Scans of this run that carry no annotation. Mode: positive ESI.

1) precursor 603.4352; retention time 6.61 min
Peak m/z	Rel. Int.
87.0473	53
89.0630	430
121.0692	372
133.0909	693
134.0943	54
147.0860	276
149.1017	118
163.1180	59
165.0974	351
177.1195	215
191.1142	49
209.1255	113
233.1994	999
234.2028	191
259.2158	67
277.2275	921
278.2310	185
321.2555	60

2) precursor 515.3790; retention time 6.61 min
Peak m/z	Rel. Int.
89.0630	385
93.0733	43
121.0692	610
122.0725	57
133.0909	460
135.0855	56
147.0860	299
149.1016	100
163.1181	60
165.0973	421
166.1008	47
177.1202	133
209.1253	124
233.1993	999
234.2028	185
277.2273	633
278.2311	141
403.2496	68

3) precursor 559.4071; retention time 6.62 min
Peak m/z	Rel. Int.
89.0630	424
121.0692	463
122.0726	46
133.0909	585
134.0943	48
135.0857	46
147.0860	291
149.1015	108
163.1181	58
165.0974	380
166.1008	46
177.1197	174
209.1254	111
233.1993	999
234.2028	185
259.2160	46
277.2274	809
278.2311	168
321.2554	43
447.2770	46

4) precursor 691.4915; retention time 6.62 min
Peak m/z	Rel. Int.
87.0472	85
89.0630	460
121.0692	264
131.0752	77
133.0907	834
134.0943	61
147.0858	233
149.1015	108
163.1178	53
165.0973	260
167.1128	46
175.1034	68
177.1190	323
191.1142	68
193.1296	50
209.1253	95
211.1407	42
221.1467	63
233.1993	894
234.2028	163
259.2158	106
275.2483	43
277.2273	999
278.2307	200
303.2432	43
321.2551	99

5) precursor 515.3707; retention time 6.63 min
Peak m/z	Rel. Int.
89.0615	426
93.0720	42
119.0518	45
119.0877	40
121.0672	663
122.0706	67
133.0888	449
135.0833	64
147.0836	309
149.0992	113
163.1153	67
165.0945	434
166.0981	62
177.1176	135
209.1218	126
233.1956	999
234.1988	187
277.2229	629
278.2267	129
403.2416	59

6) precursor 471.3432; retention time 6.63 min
Peak m/z	Rel. Int.
89.0613	377
93.0721	86
119.0517	64
119.0880	50
121.0671	959
122.0706	99
133.0887	428
135.0838	66
147.0835	367
149.0994	112
150.0709	51
163.1153	65
165.0947	568
166.0980	66
177.1185	123
209.1214	142
233.1955	999
234.1989	192
277.2230	558
278.2264	120
359.2146	116

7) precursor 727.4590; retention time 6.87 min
Peak m/z	Rel. Int.
292.2346	6
727.4601	999

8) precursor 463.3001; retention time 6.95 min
Peak m/z	Rel. Int.
337.1654	31
419.2477	70
420.2512	27
463.3024	999

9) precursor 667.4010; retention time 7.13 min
Peak m/z	Rel. Int.
321.0108	39
664.4568	50
667.4045	999

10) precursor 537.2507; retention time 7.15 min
Peak m/z	Rel. Int.
80.9445	36
321.0119	33
478.2425	60
535.3248	36
537.2496	999

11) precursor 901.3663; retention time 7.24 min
Peak m/z	Rel. Int.
278.2207	20
313.2761	21
317.0634	26
321.0095	64
322.0136	37
323.0063	85
559.3802	39
560.3895	27
901.3707	999

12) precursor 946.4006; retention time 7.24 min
Peak m/z	Rel. Int.
177.1097	111
323.0114	208
946.3970	999

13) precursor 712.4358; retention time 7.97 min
Peak m/z	Rel. Int.
133.0862	105
712.4332	999

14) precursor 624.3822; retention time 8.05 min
Peak m/z	Rel. Int.
477.9892	48
540.0061	118
622.0283	999

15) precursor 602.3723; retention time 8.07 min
Peak m/z	Rel. Int.
563.3746	56
599.3708	52
599.8760	63
602.3747	999

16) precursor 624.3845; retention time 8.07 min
Peak m/z	Rel. Int.
477.9889	40
540.0068	105
622.0283	999

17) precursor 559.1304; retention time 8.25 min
Peak m/z	Rel. Int.
185.9913	23
208.0308	25
223.0659	45
224.0569	23
225.0575	60
227.0463	28
268.0006	24
268.9983	23
282.0502	22
283.0441	27
286.0105	41
287.0155	30
299.0656	26
301.0572	29
301.2133	47
355.0685	58
356.0662	48
357.0685	93
358.0692	24
556.3466	32
557.4567	56
559.1301	999

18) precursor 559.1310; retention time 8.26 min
Peak m/z	Rel. Int.
124.9373	52
223.0661	89
224.0628	40
227.0408	45
282.0516	52
283.0512	102
299.0574	47
301.0727	42
301.2104	45
355.0658	36
357.0698	135
557.4589	82
559.1309	999

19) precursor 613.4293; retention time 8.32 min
Peak m/z	Rel. Int.
327.2280	36
611.4249	26
613.4307	999

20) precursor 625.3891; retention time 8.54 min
Peak m/z	Rel. Int.
477.9889	50
540.0069	130
558.0188	41
622.0280	999
623.0310	249

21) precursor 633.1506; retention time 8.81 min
Peak m/z	Rel. Int.
73.0490	15
149.0434	18
207.0319	12
223.0635	41
224.0673	17
225.0587	43
227.0359	10
267.0002	24
267.9981	16
269.0009	15
281.0505	39
282.0562	20
283.0473	38
284.0527	12
285.0143	20
286.0154	16
287.0099	12
297.0807	9
299.0616	15
300.0646	9
329.2433	19
341.0158	11
343.0195	21
355.0718	70
356.0695	74
357.0691	141
358.0724	29
359.0268	15
359.0633	12
361.0254	24
371.1010	16
372.0996	12
373.0990	20
375.0989	11
431.0840	9
633.1496	999

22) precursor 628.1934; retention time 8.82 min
Peak m/z	Rel. Int.
73.0456	95
149.0457	58
207.0322	125
223.0630	512
224.0653	72
225.0445	164
266.9988	286
268.0022	61
269.0011	63
281.0515	380
282.0501	54
283.0493	50
285.0087	224
286.0079	66
297.0830	70
298.0864	47
299.0602	241
300.0621	88
341.0191	154
342.0172	57
355.0706	999
356.0700	381
357.0694	264
359.0294	99
371.0993	244
372.1012	95
373.1010	47
429.0860	84
430.0856	53
625.3874	301
626.3955	87

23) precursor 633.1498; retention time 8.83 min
Peak m/z	Rel. Int.
73.0469	36
207.0300	62
223.0632	63
224.0637	31
225.0454	36
225.0659	45
264.2684	48
267.0026	58
268.9944	48
281.0470	44
282.0505	59
283.0486	49
285.0053	54
286.0058	44
287.0090	37
297.0796	29
299.0761	34
343.0162	39
355.0731	40
356.0698	112
357.0647	192
358.0637	40
359.0684	28
371.0999	33
633.1510	999

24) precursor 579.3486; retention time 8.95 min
Peak m/z	Rel. Int.
95.0826	75
161.1319	56
542.4579	52
579.3516	999

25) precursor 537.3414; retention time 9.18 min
Peak m/z	Rel. Int.
138.9067	43
184.8887	125
281.2934	44
282.2787	234
283.2800	55
537.3381	999

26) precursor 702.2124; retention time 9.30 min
Peak m/z	Rel. Int.
149.0443	102
184.0722	999
184.8911	42
185.0738	67
223.0630	175
224.0635	42
225.0408	76
266.9995	98
267.9988	81
281.0499	280
283.0482	43
285.0107	89
286.0118	69
297.0804	72
299.0615	179
341.0180	99
342.0193	82
355.0704	589
356.0743	172
357.0663	166
358.0674	40
359.0255	139
360.0335	48
371.0986	105
372.1031	48
429.0855	115
430.0893	60
431.1000	50
445.1206	81
524.5082	58
699.5389	51

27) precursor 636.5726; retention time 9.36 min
Peak m/z	Rel. Int.
80.9472	39
264.2679	23
322.1901	56
380.3317	79
494.4941	37
599.4117	27
601.4202	154
602.4238	50
633.1491	72
634.1521	56
636.5711	999

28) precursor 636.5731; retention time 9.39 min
Peak m/z	Rel. Int.
184.8892	34
322.1871	25
324.1996	41
325.2161	24
380.3374	46
382.3391	22
494.5073	31
599.3993	27
600.4109	48
601.4205	220
602.4259	84
603.4379	23
633.1442	26
634.1567	47
634.5587	24
636.5716	999

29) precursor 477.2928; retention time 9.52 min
Peak m/z	Rel. Int.
147.1151	76
184.8873	79
251.0466	41
253.0411	999
254.0448	128
271.0526	47
309.1039	634
310.1089	85
365.1650	320
366.1708	75

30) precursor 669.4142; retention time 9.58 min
Peak m/z	Rel. Int.
134.0234	41
666.6114	45
667.6023	41
669.4191	999

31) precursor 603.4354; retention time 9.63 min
Peak m/z	Rel. Int.
77.9695	85
116.9916	100
159.0354	51
174.0605	112
184.8880	47
267.1340	346
268.1421	101
281.1522	40
284.8164	53
324.2035	999
325.2086	328
356.2003	95
601.4225	278
603.4358	898

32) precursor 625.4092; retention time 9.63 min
Peak m/z	Rel. Int.
477.9857	43
540.0049	131
622.0284	999
623.0317	254

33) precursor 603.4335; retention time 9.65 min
Peak m/z	Rel. Int.
77.9674	45
173.0539	51
267.1328	309
268.1360	53
323.1985	64
324.2041	999
325.2065	186
326.2151	43
601.4227	286
603.4332	788

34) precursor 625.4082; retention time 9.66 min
Peak m/z	Rel. Int.
477.9896	58
540.0055	144
558.0135	44
622.0283	999
623.0320	245

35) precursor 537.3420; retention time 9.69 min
Peak m/z	Rel. Int.
142.9405	27
282.2793	246
283.2787	56
299.3040	32
499.2680	44
537.3407	999

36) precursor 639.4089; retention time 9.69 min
Peak m/z	Rel. Int.
116.9914	44
267.1342	195
324.2026	433
325.2102	131
383.3274	53
601.4210	416
602.4222	150
603.4358	999
604.4378	452
605.4387	88
636.5720	196
637.5759	67

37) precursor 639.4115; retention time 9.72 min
Peak m/z	Rel. Int.
80.9490	76
115.0869	71
267.1331	177
324.2030	410
325.2093	87
365.3197	46
601.4199	303
602.4268	145
603.4365	999
604.4407	453
605.4438	95
636.5693	69
637.5748	75

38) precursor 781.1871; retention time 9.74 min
Peak m/z	Rel. Int.
73.0462	25
184.0733	24
223.0573	58
242.8483	26
267.9962	27
268.9973	36
281.0517	51
282.0561	38
283.0456	32
285.0139	31
299.0602	22
301.0595	31
341.0194	50
342.0195	42
355.0696	79
356.0717	51
357.0660	74
358.0656	44
359.0247	35
360.0366	31
361.0323	31
372.1007	57
373.1037	26
429.3320	28
430.0899	25
431.0883	27
524.5041	23
623.4010	44
625.4191	81
626.4255	46
781.1884	999

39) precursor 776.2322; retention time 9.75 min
Peak m/z	Rel. Int.
73.0456	70
147.0647	77
149.0443	56
223.0623	362
224.0617	75
266.9951	154
268.9959	74
281.0548	192
282.0462	66
285.0082	187
287.0096	51
297.0798	98
299.0620	226
300.0614	64
301.0703	57
341.0203	295
342.0216	186
355.0699	999
356.0693	330
357.0672	156
359.0266	230
360.0302	63
371.1006	324
372.1020	71
373.0954	83
429.0925	263
429.3330	146
430.0887	66
431.0913	119
605.4493	72
623.4108	56
625.4172	100
626.4380	53

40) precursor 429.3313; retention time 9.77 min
Peak m/z	Rel. Int.
133.1019	48
149.0967	60
151.0758	57
163.1121	124
165.0906	437
166.0962	92
167.0685	61
177.0924	52
177.1299	66
179.1062	72
191.1079	114
219.1406	62
427.2958	65
429.3317	999

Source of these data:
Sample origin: Homo sapiens
Acquired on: maXis
Preparation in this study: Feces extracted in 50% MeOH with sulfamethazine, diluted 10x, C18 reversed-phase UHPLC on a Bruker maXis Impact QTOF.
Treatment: with buffer
Method: C18 RP-UHPLC, Bruker maXis Impact
Clinical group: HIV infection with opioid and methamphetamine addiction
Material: feces
Extract: 50% methanol
Project: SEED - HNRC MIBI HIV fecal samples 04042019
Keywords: CMI, SEED, HIV, fecal, Human
Accession: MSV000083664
